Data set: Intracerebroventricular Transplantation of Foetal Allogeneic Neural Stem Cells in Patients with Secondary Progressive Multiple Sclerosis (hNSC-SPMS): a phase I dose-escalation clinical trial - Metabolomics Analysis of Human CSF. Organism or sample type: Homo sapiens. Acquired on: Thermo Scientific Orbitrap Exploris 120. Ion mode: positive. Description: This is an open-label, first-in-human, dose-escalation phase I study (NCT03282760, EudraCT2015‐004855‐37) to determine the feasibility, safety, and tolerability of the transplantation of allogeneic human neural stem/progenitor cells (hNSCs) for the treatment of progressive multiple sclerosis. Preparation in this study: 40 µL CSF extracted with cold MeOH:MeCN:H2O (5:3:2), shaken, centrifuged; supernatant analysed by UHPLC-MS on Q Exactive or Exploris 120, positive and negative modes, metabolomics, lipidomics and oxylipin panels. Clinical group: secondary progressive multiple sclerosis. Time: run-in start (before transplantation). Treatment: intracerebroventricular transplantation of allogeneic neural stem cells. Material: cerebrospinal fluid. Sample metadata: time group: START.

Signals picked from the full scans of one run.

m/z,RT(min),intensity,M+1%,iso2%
596.1565,4.30,4.2e4,-,-
172.9961,4.30,5.3e4,-,-
86.0064,4.30,4.6e4,-,-
115.9642,4.31,3.7e5,-,-
91.0087,4.31,5.3e4,-,-
102.0916,4.31,4.2e4,-,-
156.9906,4.32,2.6e5,-,-
111.5302,4.32,4.6e4,-,-
68.9935,4.32,5.8e5,-,-
90.5071,4.32,4.9e5,-,-
333.5476,4.33,4.8e4,-,-
657.2272,4.33,4.4e4,-,-
243.1591,4.33,4.2e4,-,-
112.5197,4.33,1.3e5,-,-
287.9801,4.33,5.4e4,-,-
73.0465,4.33,4.7e4,-,-
94.0034,4.33,4.2e4,-,-
90.5071,4.34,5.7e5,-,-
98.0162,4.34,8.0e4,-,-
142.0863,4.34,4.3e4,-,-
156.9906,4.35,2.1e5,-,-
249.5928,4.35,5.6e4,-,-
98.0162,4.36,8.7e4,-,-
467.1248,4.36,4.7e4,-,-
100.1123,4.36,4.3e4,-,-
596.1560,4.37,4.8e4,-,-
236.9387,4.37,4.8e4,-,-
115.0170,4.37,4.5e4,-,-
199.1693,4.37,4.2e4,-,-
255.1955,4.37,4.2e4,-,-
181.9959,4.38,7.3e4,-,-
160.0968,4.38,4.9e4,-,-
171.1016,4.38,4.7e4,-,-
112.5197,4.38,1.2e5,-,-
85.0285,4.39,4.6e4,-,-
90.5071,4.40,5.7e5,-,-
129.0660,4.41,4.5e4,-,-
375.0952,4.41,4.4e4,-,-
343.2480,4.41,4.3e4,-,-
98.0162,4.42,7.6e4,-,-
68.9935,4.42,5.5e5,-,-
83.0856,4.42,4.4e4,-,-
159.0651,4.42,4.4e4,-,-
119.0295,4.43,1.2e5,-,-
113.0295,4.44,5.8e4,-,-
156.1019,4.45,4.5e4,-,-
114.0915,4.46,5.7e4,-,-
90.5071,4.47,5.2e5,-,-
115.9642,4.47,2.7e5,-,-
171.1013,4.47,5.1e4,-,-
430.0889,4.47,4.5e4,-,-
741.1958,4.47,5.5e4,55,-
98.0162,4.47,6.6e4,-,-
119.0294,4.48,9.5e4,-,-
158.1652,4.48,4.6e4,-,-
112.5198,4.48,8.8e4,-,-
106.5202,4.48,4.9e4,-,-
100.1123,4.48,4.3e4,-,-
392.0908,4.49,5.2e4,-,-
249.9573,4.50,5.8e4,-,-
68.9935,4.51,4.7e5,-,-
74.0601,4.54,5.3e4,-,-
119.0295,4.56,9.6e4,-,-
296.5381,4.58,6.3e4,-,-
241.8839,4.59,4.4e4,-,-
113.0294,4.60,6.0e4,-,-
98.0161,4.60,7.0e4,-,-
149.9560,4.60,6.1e4,-,-
91.0087,4.60,4.9e4,-,-
87.5054,4.61,4.6e4,-,-
140.0707,4.62,4.3e4,-,-
69.0698,4.62,4.2e4,-,-
503.1079,4.65,4.4e4,-,-
119.0293,4.66,6.9e4,-,-
98.0162,4.67,7.6e4,-,-
298.0861,4.67,4.5e4,-,-
119.5174,4.68,4.5e4,-,-
195.0876,4.68,4.3e4,-,-
411.0938,4.68,4.3e4,-,-
105.0164,4.69,5.7e4,-,-
112.5195,4.69,6.3e4,-,-
98.0162,4.70,7.5e4,-,-
119.0295,4.70,8.9e4,-,-
114.5257,4.72,4.4e4,-,-
266.8835,4.73,4.8e4,-,-
89.0109,4.73,4.7e4,-,-
119.0294,4.74,9.4e4,-,-
153.0910,4.74,4.3e4,-,-
87.5054,4.75,4.2e4,-,-
98.0158,4.76,4.3e4,-,-
90.5071,4.76,4.6e5,-,-
597.1351,4.76,4.6e4,-,-
431.0682,4.77,4.4e4,-,-
119.0294,4.78,7.1e4,-,-
98.0161,4.79,6.4e4,-,-
112.5194,4.79,5.5e4,-,-
87.5054,4.79,4.9e4,-,-
88.0232,4.79,4.4e4,-,-
523.0976,4.80,4.2e4,-,-
102.5088,4.81,5.4e4,-,-
87.5056,4.81,4.8e4,-,-
112.5197,4.84,7.5e4,-,-
119.0292,4.84,5.6e4,-,-
172.0968,4.84,4.7e4,-,-
87.5051,4.84,4.2e4,-,-
168.0550,4.86,4.6e4,-,-
87.5055,4.87,5.1e4,-,-
98.0162,4.88,7.4e4,-,-
171.1380,4.91,4.2e4,-,-
171.1015,4.92,4.5e4,-,-
112.5197,4.94,5.1e4,-,-
98.0158,4.94,5.5e4,-,-
282.2509,4.95,4.5e4,-,-
98.0160,4.95,5.4e4,-,-
119.0294,4.96,8.3e4,-,-
